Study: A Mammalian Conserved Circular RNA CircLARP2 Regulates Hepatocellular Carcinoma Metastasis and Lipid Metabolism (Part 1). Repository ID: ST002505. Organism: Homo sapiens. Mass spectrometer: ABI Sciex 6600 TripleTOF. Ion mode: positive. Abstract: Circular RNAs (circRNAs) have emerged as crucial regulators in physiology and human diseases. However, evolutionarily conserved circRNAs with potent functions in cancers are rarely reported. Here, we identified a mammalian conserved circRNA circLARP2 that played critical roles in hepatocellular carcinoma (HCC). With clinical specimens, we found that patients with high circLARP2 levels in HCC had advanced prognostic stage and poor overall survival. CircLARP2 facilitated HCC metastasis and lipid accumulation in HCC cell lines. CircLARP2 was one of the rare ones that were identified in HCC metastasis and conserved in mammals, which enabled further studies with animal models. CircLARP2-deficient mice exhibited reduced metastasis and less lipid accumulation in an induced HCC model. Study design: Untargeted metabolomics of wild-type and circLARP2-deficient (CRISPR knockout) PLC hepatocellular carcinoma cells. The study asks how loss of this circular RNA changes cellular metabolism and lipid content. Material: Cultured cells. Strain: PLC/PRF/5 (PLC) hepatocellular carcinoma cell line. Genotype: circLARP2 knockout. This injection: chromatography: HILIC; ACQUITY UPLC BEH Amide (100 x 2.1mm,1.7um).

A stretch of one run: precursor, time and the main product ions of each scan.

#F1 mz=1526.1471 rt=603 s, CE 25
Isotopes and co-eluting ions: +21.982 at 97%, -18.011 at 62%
s, over 50%:
184.0730
w, up to 15%:
86.0968 / 385.2731 / 637.5178 / 716.5582 / 784.5837 / 810.5998 / 1526.1506

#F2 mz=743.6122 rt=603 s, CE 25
s, over 50%:
184.0730
m, 15 to 50%:
602.5215
w, up to 15%:
86.0968 / 185.0766

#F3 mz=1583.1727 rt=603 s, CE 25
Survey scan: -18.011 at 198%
s, over 50%:
184.0730
w, up to 15%:
86.0968 / 185.0766 / 772.5842 / 773.5874 / 810.5994 / 811.6030 / 1583.1801

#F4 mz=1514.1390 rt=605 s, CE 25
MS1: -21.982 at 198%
s, over 50%:
184.0729
w, up to 15%:
86.0968 / 742.5727 / 768.5883 / 772.5837 / 1514.1514

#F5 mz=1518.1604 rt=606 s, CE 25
s, over 50%:
184.0730
w, up to 15%:
86.0968 / 185.0766 / 746.5696 / 772.5840 / 1518.1500

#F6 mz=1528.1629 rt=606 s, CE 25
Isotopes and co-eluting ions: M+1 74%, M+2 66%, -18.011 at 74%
s, over 50%:
184.0729
w, up to 15%:
86.0968 / 718.5729 / 810.5994 / 1528.1625

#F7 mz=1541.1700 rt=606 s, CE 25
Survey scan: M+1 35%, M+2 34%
s, over 50%:
184.0729
w, up to 15%:
86.0968 / 185.0765 / 768.5887 / 769.5920 / 772.5836 / 773.5870 / 1541.1686

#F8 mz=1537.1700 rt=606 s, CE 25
s, over 50%:
184.0729
w, up to 15%:
86.0968 / 185.0765 / 718.5729 / 768.5887 / 769.5915

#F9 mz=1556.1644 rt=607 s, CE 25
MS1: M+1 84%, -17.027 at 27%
s, over 50%:
184.0729
w, up to 15%:
86.0968 / 772.5837 / 784.5835 / 1556.1644

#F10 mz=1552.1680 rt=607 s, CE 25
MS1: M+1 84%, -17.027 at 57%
s, over 50%:
184.0729
w, up to 15%:
86.0968 / 768.5886 / 784.5833

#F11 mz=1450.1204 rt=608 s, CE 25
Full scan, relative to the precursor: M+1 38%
s, over 50%:
184.0729
w, up to 15%:
718.5727 / 732.5537 / 1450.1179

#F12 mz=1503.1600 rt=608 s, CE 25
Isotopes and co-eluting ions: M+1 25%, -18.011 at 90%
s, over 50%:
184.0729
w, up to 15%:
86.0968 / 185.0765 / 718.5728 / 719.5763 / 784.5832 / 785.5870 / 1503.1538

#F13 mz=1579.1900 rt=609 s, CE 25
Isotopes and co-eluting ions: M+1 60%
s, over 50%:
184.0729
w, up to 15%:
86.0968 / 185.0765 / 768.5885 / 769.5920

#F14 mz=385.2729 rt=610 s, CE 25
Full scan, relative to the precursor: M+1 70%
s, over 50%:
385.2729
m, 15 to 50%:
79.0547 / 81.0703 / 91.0545 / 93.0702 / 95.0857 / 105.0700 / 107.0857 / 119.0855 / 131.0854
w, up to 15%:
109.1012 / 117.0699 / 121.1011 / 133.1010 / 143.0853 / 145.1009 / 147.1168 / 159.1166

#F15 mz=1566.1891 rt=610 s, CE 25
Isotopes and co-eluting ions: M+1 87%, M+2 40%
s, over 50%:
184.0728
w, up to 15%:
86.0968 / 772.5835 / 794.6038

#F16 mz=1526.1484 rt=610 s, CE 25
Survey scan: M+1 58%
s, over 50%:
184.0729
w, up to 15%:
86.0968 / 742.5725 / 768.5884 / 784.5833 / 1526.1504

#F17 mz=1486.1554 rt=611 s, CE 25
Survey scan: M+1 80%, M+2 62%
s, over 50%:
184.0729
w, up to 15%:
86.0968 / 718.5728 / 768.5886 / 1486.1545

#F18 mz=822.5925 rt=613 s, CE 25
s, over 50%:
184.0730
w, up to 15%:
86.0968 / 185.0766 / 186.0775

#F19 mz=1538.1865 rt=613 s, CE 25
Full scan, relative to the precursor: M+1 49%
s, over 50%:
184.0728
w, up to 15%:
86.0968 / 185.0765 / 744.5881 / 794.6040

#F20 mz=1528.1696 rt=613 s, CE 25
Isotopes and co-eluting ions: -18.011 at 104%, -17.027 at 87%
s, over 50%:
184.0729
w, up to 15%:
86.0968 / 718.5731 / 794.6043 / 810.5990 / 1528.1611

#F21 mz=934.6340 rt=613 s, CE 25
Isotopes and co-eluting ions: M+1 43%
s, over 50%:
341.3044 / 629.5489
w, up to 15%:
81.0703 / 93.0702 / 95.0858 / 109.1013 / 205.1945 / 271.2419

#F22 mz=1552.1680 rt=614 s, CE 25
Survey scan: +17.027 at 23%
s, over 50%:
184.0729
w, up to 15%:
86.0968 / 718.5731 / 834.5992

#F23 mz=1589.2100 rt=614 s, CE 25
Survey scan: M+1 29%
s, over 50%:
184.0729
w, up to 15%:
86.0968 / 185.0765 / 794.6040 / 795.6071

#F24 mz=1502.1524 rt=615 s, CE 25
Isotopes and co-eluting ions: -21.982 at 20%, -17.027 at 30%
s, over 50%:
184.0729
w, up to 15%:
86.0968 / 718.5730 / 784.5832 / 1502.1508

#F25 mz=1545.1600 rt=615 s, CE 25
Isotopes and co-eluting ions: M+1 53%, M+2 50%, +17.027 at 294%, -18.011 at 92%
s, over 50%:
184.0730
w, up to 15%:
86.0968 / 185.0766 / 772.5844 / 773.5871 / 1545.1655

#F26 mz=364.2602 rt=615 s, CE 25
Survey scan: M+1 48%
s, over 50%:
266.2836 / 364.2598

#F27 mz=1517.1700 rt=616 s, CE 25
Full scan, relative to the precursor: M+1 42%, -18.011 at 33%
s, over 50%:
184.0729
w, up to 15%:
86.0968 / 185.0765 / 718.5735 / 719.5774 / 744.5886 / 1517.1681

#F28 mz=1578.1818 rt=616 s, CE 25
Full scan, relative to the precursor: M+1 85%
s, over 50%:
184.0730
w, up to 15%:
86.0969 / 744.5886 / 794.6044

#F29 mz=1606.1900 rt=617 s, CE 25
s, over 50%:
184.0730
w, up to 15%:
86.0968 / 185.0766 / 772.5839 / 834.5992

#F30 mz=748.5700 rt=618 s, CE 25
s, over 50%:
184.0730
m, 15 to 50%:
185.0766 / 364.2607 / 385.2729
w, up to 15%:
79.0547 / 81.0703 / 86.0967 / 91.0545 / 93.0701 / 186.0775 / 266.2835

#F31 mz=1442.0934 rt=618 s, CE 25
s, over 50%:
184.0729
m, 15 to 50%:
718.5735

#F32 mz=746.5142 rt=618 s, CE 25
s, over 50%:
184.0729
w, up to 15%:
86.0968 / 185.0765 / 186.0775

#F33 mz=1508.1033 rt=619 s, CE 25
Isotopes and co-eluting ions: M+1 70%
s, over 50%:
184.0730
m, 15 to 50%:
784.5837

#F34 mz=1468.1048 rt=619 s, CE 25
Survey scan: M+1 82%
s, over 50%:
184.0729
m, 15 to 50%:
744.5884
w, up to 15%:
601.5175 / 602.5215 / 718.5728

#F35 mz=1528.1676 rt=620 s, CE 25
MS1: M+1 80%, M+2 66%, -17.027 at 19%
s, over 50%:
184.0729
w, up to 15%:
86.0968 / 718.5732 / 744.5887 / 784.5837 / 1528.1653

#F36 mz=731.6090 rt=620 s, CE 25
s, over 50%:
184.0729
w, up to 15%:
185.0765 / 590.5214

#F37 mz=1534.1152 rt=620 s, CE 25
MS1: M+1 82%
s, over 50%:
184.0730
w, up to 15%:
784.5842 / 810.5999

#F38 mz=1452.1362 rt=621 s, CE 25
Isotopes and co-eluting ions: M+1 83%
s, over 50%:
184.0729
w, up to 15%:
86.0968 / 718.5728 / 734.5681 / 1452.1362

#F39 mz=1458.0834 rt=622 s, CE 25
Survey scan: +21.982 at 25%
s, over 50%:
184.0729
m, 15 to 50%:
734.5676

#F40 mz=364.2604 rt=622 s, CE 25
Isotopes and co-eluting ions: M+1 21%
s, over 50%:
266.2835 / 364.2601

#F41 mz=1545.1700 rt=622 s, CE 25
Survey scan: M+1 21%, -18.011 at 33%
s, over 50%:
184.0729
w, up to 15%:
86.0968 / 185.0765 / 734.5682 / 735.5718 / 810.5993 / 811.6023 / 1545.1641

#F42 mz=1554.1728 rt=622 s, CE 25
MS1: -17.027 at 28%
s, over 50%:
184.0729
w, up to 15%:
86.0968 / 185.0765 / 744.5885 / 810.5995 / 1554.1794

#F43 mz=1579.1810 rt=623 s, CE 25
s, over 50%:
184.0729
w, up to 15%:
86.0968 / 185.0764

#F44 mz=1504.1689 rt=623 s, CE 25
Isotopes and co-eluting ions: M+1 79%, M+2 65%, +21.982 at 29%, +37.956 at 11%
s, over 50%:
184.0729
w, up to 15%:
86.0968 / 734.5685 / 744.5886 / 760.5839 / 770.6037 / 1504.1639

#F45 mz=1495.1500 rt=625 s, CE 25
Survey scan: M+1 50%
s, over 50%:
184.0728
w, up to 15%:
86.0968 / 185.0764 / 734.5682 / 735.5716 / 760.5839 / 761.5870 / 1495.1483

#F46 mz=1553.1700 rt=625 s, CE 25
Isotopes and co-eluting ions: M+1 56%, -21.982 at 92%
s, over 50%:
184.0729
w, up to 15%:
86.0968 / 185.0765 / 760.5835 / 761.5873 / 792.5880 / 793.5923

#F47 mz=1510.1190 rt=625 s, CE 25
s, over 50%:
184.0730
m, 15 to 50%:
760.5837

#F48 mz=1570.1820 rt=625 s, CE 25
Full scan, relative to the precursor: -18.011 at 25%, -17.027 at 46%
s, over 50%:
184.0729
w, up to 15%:
86.0968 / 734.5682 / 760.5839 / 810.5994 / 836.6144 / 1570.1772

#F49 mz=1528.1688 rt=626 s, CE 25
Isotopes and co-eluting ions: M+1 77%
s, over 50%:
184.0729
w, up to 15%:
86.0968 / 760.5837 / 768.5889

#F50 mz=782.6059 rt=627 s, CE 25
s, over 50%:
184.0729
m, 15 to 50%:
86.0968 / 146.9815 / 577.5179 / 599.4998 / 723.4922

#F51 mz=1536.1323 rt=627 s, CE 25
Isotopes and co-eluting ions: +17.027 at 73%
s, over 50%:
184.0729
m, 15 to 50%:
760.5836
w, up to 15%:
86.0968

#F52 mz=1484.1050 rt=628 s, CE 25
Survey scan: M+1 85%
s, over 50%:
184.0729
m, 15 to 50%:
760.5835
w, up to 15%:
734.5680

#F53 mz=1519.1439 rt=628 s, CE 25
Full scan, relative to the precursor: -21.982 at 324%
s, over 50%:
184.0728
m, 15 to 50%:
760.5833
w, up to 15%:
86.0968

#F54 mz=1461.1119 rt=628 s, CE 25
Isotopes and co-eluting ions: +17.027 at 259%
s, over 50%:
184.0729
w, up to 15%:
104.1073 / 185.0766 / 308.0652 / 760.5848 / 761.5866 / 884.5738

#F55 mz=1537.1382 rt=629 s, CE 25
s, over 50%:
184.0729
w, up to 15%:
86.0968 / 185.0765 / 760.5839 / 761.5869

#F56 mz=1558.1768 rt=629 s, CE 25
s, over 50%:
184.0729
w, up to 15%:
86.0968 / 760.5835 / 798.6001 / 1558.1785

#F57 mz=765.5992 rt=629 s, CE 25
s, over 50%:
184.0729 / 185.0765 / 186.0774
m, 15 to 50%:
187.0808
w, up to 15%:
86.0968 / 188.0822 / 765.5978

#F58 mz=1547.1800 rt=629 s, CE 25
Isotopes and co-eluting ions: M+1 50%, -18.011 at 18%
s, over 50%:
184.0729
w, up to 15%:
86.0968 / 185.0765 / 760.5838 / 761.5870 / 786.5991 / 787.6029 / 1547.1790

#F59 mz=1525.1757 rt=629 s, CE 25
s, over 50%:
184.0730
m, 15 to 50%:
185.0765 / 186.0775
w, up to 15%:
86.0968 / 761.5870 / 762.5904 / 763.5932 / 764.5958 / 1525.1759

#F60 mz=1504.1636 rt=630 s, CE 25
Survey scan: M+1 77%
s, over 50%:
184.0729
w, up to 15%:
86.0968 / 744.5882 / 760.5835 / 1504.1649

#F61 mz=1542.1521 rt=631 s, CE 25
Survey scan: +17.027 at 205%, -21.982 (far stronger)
s, over 50%:
184.0728 / 782.5665
m, 15 to 50%:
146.9814 / 599.4996 / 723.4921
w, up to 15%:
86.0968 / 185.0765 / 198.0885 / 577.5176 / 760.5834 / 1542.1576

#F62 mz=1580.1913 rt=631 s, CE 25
s, over 50%:
184.0729
w, up to 15%:
86.0968 / 760.5840 / 820.6195

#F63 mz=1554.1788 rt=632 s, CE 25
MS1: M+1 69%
s, over 50%:
184.0729
w, up to 15%:
86.0968 / 760.5837 / 794.6047

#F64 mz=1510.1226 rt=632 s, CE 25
s, over 50%:
184.0729
m, 15 to 50%:
760.5834

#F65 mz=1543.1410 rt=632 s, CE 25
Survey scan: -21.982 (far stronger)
s, over 50%:
184.0729
m, 15 to 50%:
146.9815 / 599.4996 / 600.5033 / 723.4921 / 724.4955 / 782.5663 / 783.5696
w, up to 15%:
86.0968 / 185.0766 / 198.0887 / 577.5177 / 578.5199 / 760.5809 / 761.5875 / 1543.1615

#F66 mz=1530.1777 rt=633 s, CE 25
s, over 50%:
184.0729
w, up to 15%:
86.0968 / 185.0765 / 760.5839 / 770.6031 / 1530.1793

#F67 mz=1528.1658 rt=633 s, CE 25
s, over 50%:
184.0729
w, up to 15%:
86.0968 / 760.5834 / 768.5887 / 1528.1647

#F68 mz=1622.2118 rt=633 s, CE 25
s, over 50%:
184.0729
w, up to 15%:
86.0968 / 760.5831 / 862.6296 / 1622.2174

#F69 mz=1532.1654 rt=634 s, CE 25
s, over 50%:
184.0728
w, up to 15%:
86.0968 / 185.0765 / 198.0886 / 504.3440 / 760.5833 / 771.6060 / 772.5901 / 1532.1680

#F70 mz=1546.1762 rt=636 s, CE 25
s, over 50%:
184.0728
w, up to 15%:
86.0968 / 760.5834 / 786.5986 / 1546.1759

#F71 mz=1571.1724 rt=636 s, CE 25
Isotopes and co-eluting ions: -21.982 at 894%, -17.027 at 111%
s, over 50%:
184.0728
w, up to 15%:
86.0968 / 185.0765 / 760.5837 / 761.5869 / 786.5989 / 810.5986 / 811.6022

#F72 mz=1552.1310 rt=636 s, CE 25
s, over 50%:
184.0729
m, 15 to 50%:
760.5834
w, up to 15%:
185.0765

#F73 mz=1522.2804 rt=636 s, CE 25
s, over 50%:
184.0728
w, up to 15%:
86.0969 / 185.0764 / 760.5847 / 761.5874 / 762.5907

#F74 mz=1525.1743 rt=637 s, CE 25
s, over 50%:
184.0729
m, 15 to 50%:
185.0765 / 186.0775
w, up to 15%:
86.0968 / 761.5870 / 762.5895 / 763.5927 / 764.5943 / 1525.1753
